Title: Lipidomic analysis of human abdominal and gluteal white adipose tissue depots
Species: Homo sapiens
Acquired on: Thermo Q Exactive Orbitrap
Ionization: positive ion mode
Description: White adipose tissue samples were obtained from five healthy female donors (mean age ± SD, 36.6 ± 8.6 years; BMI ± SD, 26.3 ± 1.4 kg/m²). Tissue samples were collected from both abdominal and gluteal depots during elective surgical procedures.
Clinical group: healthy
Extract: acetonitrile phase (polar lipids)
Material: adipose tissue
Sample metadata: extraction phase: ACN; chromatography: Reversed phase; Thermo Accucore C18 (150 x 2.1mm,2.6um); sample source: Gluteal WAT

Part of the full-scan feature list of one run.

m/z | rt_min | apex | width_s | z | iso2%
688.522 | 0.23 | 2.2e4 | 34 | - | -
286.202 | 0.27 | 1.7e4 | 11 | - | -
333.335 | 0.32 | 2.4e4 | 34 | - | -
549.381 | 0.32 | 2.3e4 | 19 | - | -
278.901 | 0.32 | 1.9e4 | 32 | - | -
284.223 | 0.36 | 2.0e4 | 16 | - | -
634.817 | 0.40 | 2.1e4 | 21 | - | -
420.784 | 0.40 | 2.1e4 | 19 | - | -
690.831 | 0.40 | 1.7e4 | 16 | - | -
294.868 | 0.45 | 2.2e4 | 27 | - | -
544.424 | 0.49 | 2.4e4 | 19 | - | -
321.886 | 0.54 | 1.9e4 | 24 | - | -
424.204 | 0.54 | 1.8e4 | 11 | - | -
290.285 | 0.58 | 2.2e4 | 11 | - | -
463.082 | 0.58 | 2.0e4 | 19 | - | -
411.120 | 0.58 | 1.8e4 | 19 | - | -
464.835 | 0.58 | 1.8e4 | 19 | - | -
271.117 | 0.58 | 1.8e4 | 11 | - | -
356.290 | 0.63 | 3.0e4 | 13 | - | -
330.228 | 0.76 | 4.6e5 | 10 | - | -
520.334 | 0.76 | 4.0e5 | 10 | - | -
564.361 | 0.76 | 4.0e5 | 8 | - | -
608.385 | 0.76 | 3.8e5 | 8 | - | -
286.202 | 0.80 | 4.7e5 | 10 | - | -
284.186 | 0.80 | 4.6e5 | 8 | - | -
488.874 | 0.80 | 4.5e5 | 8 | - | -
328.212 | 0.80 | 4.4e5 | 10 | - | -
857.466 | 0.80 | 4.3e5 | 10 | - | -
483.344 | 0.80 | 4.3e5 | 10 | - | -
474.345 | 0.80 | 4.0e5 | 10 | - | -
423.322 | 0.80 | 3.9e5 | 10 | - | -
327.202 | 0.80 | 3.4e5 | 8 | - | -
556.861 | 0.80 | 2.9e5 | 10 | - | -
386.347 | 0.80 | 2.7e5 | 10 | - | -
274.201 | 0.80 | 2.4e5 | 8 | - | -
652.413 | 0.80 | 2.4e5 | 8 | - | -
460.292 | 0.80 | 2.1e5 | 8 | - | -
294.939 | 0.80 | 2.0e5 | 8 | - | -
388.269 | 0.80 | 1.6e5 | 21 | - | -
317.195 | 0.80 | 1.5e5 | 16 | - | -
400.270 | 0.80 | 1.5e5 | 18 | - | -
360.275 | 0.80 | 1.5e5 | 13 | - | -
566.890 | 0.84 | 3.6e5 | 16 | - | -
611.391 | 0.84 | 3.4e5 | 10 | - | -
453.345 | 0.84 | 2.2e5 | 21 | - | -
342.264 | 0.84 | 1.8e5 | 21 | - | -
257.137 | 0.84 | 1.7e5 | 16 | - | -
310.222 | 0.89 | 4.9e5 | 13 | - | -
314.233 | 0.89 | 4.8e5 | 13 | - | -
304.266 | 0.89 | 4.6e5 | 13 | - | -
309.228 | 0.89 | 4.4e5 | 13 | - | -
331.210 | 0.89 | 4.1e5 | 13 | - | -
358.259 | 0.89 | 3.7e5 | 16 | - | -
264.233 | 0.89 | 3.7e5 | 8 | - | -
315.179 | 0.89 | 3.4e5 | 13 | - | -
267.158 | 0.89 | 3.1e5 | 18 | - | -
271.153 | 0.89 | 2.0e5 | 13 | - | -
295.153 | 0.89 | 1.9e5 | 8 | - | -
269.137 | 0.89 | 1.7e5 | 13 | - | -
369.189 | 0.89 | 1.4e5 | 11 | - | -
303.270 | 0.89 | 1.2e5 | 13 | - | -
340.285 | 0.89 | 1.2e5 | 21 | - | -
476.339 | 0.93 | 5.2e5 | 8 | - | -
258.243 | 0.93 | 3.8e5 | 8 | - | -
332.872 | 0.93 | 3.7e5 | 29 | - | -
520.817 | 0.93 | 3.6e5 | 13 | 2 | -
306.244 | 0.93 | 2.9e5 | 18 | - | -
456.794 | 0.93 | 2.7e5 | 13 | - | -
724.511 | 0.93 | 2.5e5 | 11 | - | -
281.174 | 0.93 | 2.3e5 | 11 | - | -
868.553 | 0.93 | 1.7e5 | 13 | - | -
269.175 | 0.93 | 1.6e5 | 11 | - | -
405.778 | 0.97 | 5.2e5 | 29 | - | -
768.538 | 0.97 | 4.9e5 | 24 | 1 | -
406.786 | 0.97 | 4.6e5 | 43 | - | -
513.810 | 0.97 | 4.3e5 | 32 | 2 | -
412.768 | 0.97 | 4.1e5 | 32 | 2 | -
580.421 | 0.97 | 3.6e5 | 11 | - | -
280.186 | 0.97 | 3.2e5 | 13 | - | -
283.191 | 0.97 | 2.3e5 | 21 | - | -
436.786 | 0.97 | 2.1e5 | 11 | - | -
288.235 | 1.02 | 5.1e5 | 8 | - | -
474.322 | 1.02 | 4.7e5 | 11 | - | -
286.238 | 1.02 | 3.8e5 | 48 | - | -
311.222 | 1.02 | 2.9e5 | 24 | - | -
328.248 | 1.02 | 2.1e5 | 21 | - | -
265.180 | 1.02 | 1.5e5 | 11 | - | -
344.244 | 1.02 | 1.3e5 | 21 | - | -
255.196 | 1.06 | 4.9e5 | 18 | - | -
417.302 | 1.11 | 5.1e5 | 18 | - | -
439.315 | 1.15 | 3.8e5 | 16 | 2 | -
251.201 | 1.15 | 3.2e5 | 35 | - | -
457.296 | 1.15 | 2.6e5 | 24 | - | -
344.298 | 1.15 | 2.5e5 | 19 | - | -
285.206 | 1.15 | 2.4e5 | 24 | - | -
492.300 | 1.15 | 2.1e5 | 29 | - | -
281.211 | 1.15 | 2.1e5 | 24 | - | -
330.265 | 1.15 | 2.0e5 | 29 | - | -
333.206 | 1.15 | 2.0e5 | 29 | - | -
356.317 | 1.15 | 2.0e5 | 16 | - | -
